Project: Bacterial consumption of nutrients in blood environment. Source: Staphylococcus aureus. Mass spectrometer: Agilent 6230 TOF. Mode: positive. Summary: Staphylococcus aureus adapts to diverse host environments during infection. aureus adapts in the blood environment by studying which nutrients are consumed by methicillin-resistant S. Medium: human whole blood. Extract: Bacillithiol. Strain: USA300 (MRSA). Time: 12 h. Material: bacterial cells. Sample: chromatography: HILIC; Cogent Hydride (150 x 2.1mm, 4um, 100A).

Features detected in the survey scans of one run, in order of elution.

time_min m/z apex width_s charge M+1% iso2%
3.26 406.387 7.9e3 24 - - -
3.27 815.700 4.1e4 84 1 50 18
3.27 286.074 2.1e4 62 - - -
3.27 787.669 1.7e4 84 - - -
3.27 237.093 9.7e3 23 - - -
3.27 253.103 8.9e3 8 - - -
3.27 439.386 7.9e3 27 - - -
3.29 813.683 2.1e4 85 1 53 -
3.29 450.414 1.3e4 8 - - -
3.29 164.091 1.1e4 12 - - -
3.29 549.033 8.5e3 49 - - -
3.29 341.110 8.3e3 11 - - -
3.31 413.310 1.1e4 17 - - -
3.31 339.210 9.3e3 48 - - -
3.31 193.155 8.6e3 9 - - -
3.32 538.340 2.1e4 9 - - -
3.32 372.304 8.3e3 15 - - -
3.32 466.342 7.8e3 17 - - -
3.34 812.544 2.2e4 99 - - -
3.34 489.082 2.1e4 38 - - -
3.34 380.258 1.6e4 16 - - -
3.34 826.219 1.6e4 188 - - -
3.34 244.195 1.2e4 71 - - -
3.34 587.162 7.8e3 12 - - -
3.36 365.116 4.2e4 4 - - -
3.36 381.089 1.5e4 13 - - -
3.36 135.109 1.3e4 42 - - -
3.36 223.095 1.1e4 7 - - -
3.36 295.203 9.5e3 9 - - -
3.36 432.285 8.1e3 12 - - -
3.37 207.114 4.2e4 10 - - -
3.37 144.119 8.5e3 25 - - -
3.39 448.259 1.6e4 593 - - -
3.39 511.064 9.9e3 40 - - -
3.41 711.096 1.8e4 178 - - -
3.41 230.185 9.1e3 11 - - -
3.41 528.415 9.0e3 138 - - -
3.41 165.114 8.9e3 7 - - -
3.42 483.283 1.8e4 89 - - -
3.44 538.362 2.2e4 29 - - -
3.44 533.399 2.1e4 127 - - -
3.44 279.215 1.6e4 124 - - -
3.44 473.348 1.5e4 180 - - -
3.44 223.148 1.4e4 8 - - -
3.44 402.971 1.3e4 63 - - -
3.44 273.171 1.3e4 41 - - -
3.44 472.343 1.1e4 119 - - -
3.44 525.275 9.2e3 13 - - -
3.44 882.281 7.8e3 87 - - -
3.46 259.109 4.2e4 18 - - -
3.46 305.162 2.0e4 45 - - -
3.46 380.341 1.5e4 183 - - -
3.46 319.238 9.6e3 8 - - -
3.46 361.148 9.2e3 8 - - -
3.47 736.544 4.0e4 120 1 54 18
3.47 425.346 1.3e4 6 - - -
3.47 450.409 1.1e4 55 - - -
3.47 434.318 1.1e4 15 - - -
3.47 441.252 9.5e3 34 - - -
3.49 540.326 1.4e4 126 - - -
3.49 267.029 8.6e3 65 - - -
3.51 426.216 3.0e4 119 - - -
3.51 251.077 1.1e4 19 - - -
3.52 881.357 1.5e4 177 - - -
3.52 457.436 1.2e4 113 - - -
3.54 440.244 3.0e4 132 - - -
3.54 149.119 1.1e4 22 - - -
3.54 151.108 8.1e3 25 - - -
3.56 245.093 3.6e4 9 - - -
3.56 318.192 3.5e4 12 - - -
3.56 374.256 1.3e4 12 - - -
3.56 283.047 1.2e4 6 - - -
3.56 638.658 9.7e3 101 - - -
3.56 157.135 8.8e3 32 - - -
3.56 542.220 8.6e3 19 - - -
3.57 610.627 2.6e4 97 1 43 -
3.57 319.231 1.1e4 10 - - -
3.57 308.096 9.3e3 6 - - -
3.57 474.352 7.9e3 46 - - -
3.59 427.218 9.6e3 60 - - -
3.59 1128.493 9.3e3 180 - - -
3.61 666.689 1.1e4 98 - - -
3.61 331.213 9.0e3 30 - - -
3.62 258.114 1.3e4 17 - - -
3.62 585.273 1.2e4 196 - - -
3.62 408.358 1.1e4 11 - - -
3.62 501.378 9.4e3 156 - - -
3.64 394.357 4.1e4 185 - - -
3.64 369.263 1.0e4 9 - - -
3.64 789.354 9.1e3 5 - - -
3.64 921.446 9.0e3 247 - - -
3.64 293.179 8.5e3 7 - - -
3.66 487.364 2.6e4 183 - - -
3.66 422.232 2.6e4 61 - - -
3.66 770.157 1.7e4 167 - - -
3.66 142.106 9.6e3 52 - - -
3.66 432.287 9.1e3 18 - - -
3.67 457.352 1.5e4 181 - - -
3.67 539.358 9.4e3 45 - - -
3.69 429.326 2.3e4 165 - - -
3.69 453.216 1.2e4 176 - - -
3.69 395.360 1.1e4 181 - - -
3.69 222.112 9.5e3 13 - - -
3.69 437.246 9.4e3 11 - - -
3.69 408.156 8.4e3 18 - - -
3.71 713.095 1.6e4 186 - - -
3.71 423.233 9.8e3 62 - - -
3.71 296.143 9.2e3 30 - - -
3.72 365.171 1.2e4 6 - - -
3.72 140.024 9.9e3 14 - - -
3.76 771.152 1.2e4 161 - - -
3.76 415.299 9.6e3 102 - - -
3.76 293.175 7.8e3 17 - - -
3.77 438.382 2.9e4 185 - - -
3.77 165.117 1.1e4 16 - - -
3.77 458.376 1.0e4 15 - - -
3.77 430.324 8.2e3 66 - - -
3.77 561.397 7.9e3 138 - - -
3.79 444.343 1.7e4 177 - - -
3.79 223.150 1.6e4 8 - - -
3.79 150.062 1.0e4 9 - - -
3.79 314.293 9.6e3 8 - - -
3.79 172.042 9.1e3 8 - - -
3.81 609.089 1.2e4 74 - - -
3.81 488.364 9.6e3 155 - - -
3.81 658.512 9.5e3 185 - - -
3.81 788.667 9.2e3 44 - - -
3.82 767.157 4.1e4 187 - - -
3.82 837.346 1.3e4 180 1 63 -
3.82 629.298 1.1e4 197 - - -
3.82 490.226 9.2e3 153 - - -
3.82 189.060 9.1e3 28 - - -
3.84 339.205 7.9e3 25 - - -
3.86 593.093 3.3e4 68 - - -
3.86 575.417 1.2e4 144 - - -
3.86 468.393 1.2e4 183 - - -
3.86 673.321 1.1e4 196 - - -
3.86 125.082 9.8e3 18 - - -
3.86 619.440 8.7e3 186 - - -
3.87 245.097 4.6e4 10 - - -
3.87 96.044 4.4e4 11 - - -
3.87 615.078 2.4e4 73 - - -
3.87 374.255 2.0e4 12 - - -
3.87 305.167 2.0e4 73 - - -
3.87 631.065 1.3e4 84 - - -
3.87 235.147 1.1e4 100 - - -
3.87 165.112 1.1e4 35 - - -
3.87 452.387 1.1e4 148 - - -
3.87 556.443 8.9e3 129 - - -
3.87 474.351 8.4e3 46 - - -
3.87 653.041 7.8e3 64 - - -
3.89 318.191 4.6e4 11 - - -
3.89 283.055 3.8e4 11 1 18 -
3.89 387.009 2.6e4 94 - - -
3.89 133.131 2.3e4 30 - - -
3.89 308.108 1.7e4 14 - - -
3.89 449.195 1.7e4 9 - - -
3.89 369.260 1.3e4 52 - - -
3.89 296.144 1.1e4 41 - - -
3.89 637.056 9.9e3 67 - - -
3.89 325.129 8.8e3 7 - - -
3.89 925.398 8.0e3 192 - - -
3.89 268.090 7.9e3 4 - - -
3.91 512.419 1.1e4 185 - - -
3.91 136.118 9.8e3 72 - - -
3.91 365.171 9.5e3 5 - - -
3.91 216.191 9.3e3 11 - - -
3.91 712.393 9.1e3 304 - - -
3.91 423.229 8.7e3 10 - - -
3.91 466.334 8.0e3 39 - - -
3.92 401.347 2.1e4 129 - - -
3.92 356.292 9.0e3 108 - - -
3.92 434.315 8.8e3 44 - - -
3.94 250.098 4.1e4 15 - - -
3.94 506.969 1.0e4 87 - - -
3.96 350.330 2.6e4 173 - - -
3.96 57.069 1.4e4 155 - - -
3.96 322.197 1.1e4 26 - - -
3.96 280.144 1.0e4 8 - - -
3.96 441.251 9.8e3 65 - - -
3.96 430.322 8.2e3 11 - - -
3.97 847.552 5.0e4 11 1 50 16
3.97 350.062 3.3e4 75 - - -
3.99 197.122 1.8e4 13 - - -
3.99 413.315 1.6e4 89 1 38 -
4.01 482.407 2.4e4 182 - - -
4.01 450.353 1.4e4 28 - - -
4.01 137.050 1.1e4 43 - - -
4.01 825.569 1.0e4 9 - - -
4.01 189.206 9.1e3 134 - - -
4.01 439.386 8.2e3 71 - - -
4.02 697.103 4.1e4 45 - - -
4.02 448.346 3.5e4 149 1 34 -
4.02 427.365 3.2e4 147 - - -
4.02 385.161 3.0e4 42 - - -
4.02 69.045 2.8e4 100 - - -
4.02 425.353 1.8e4 51 - - -
4.02 479.320 8.6e3 17 - - -
4.04 422.227 2.7e4 58 - - -
4.04 99.091 1.8e4 108 - - -
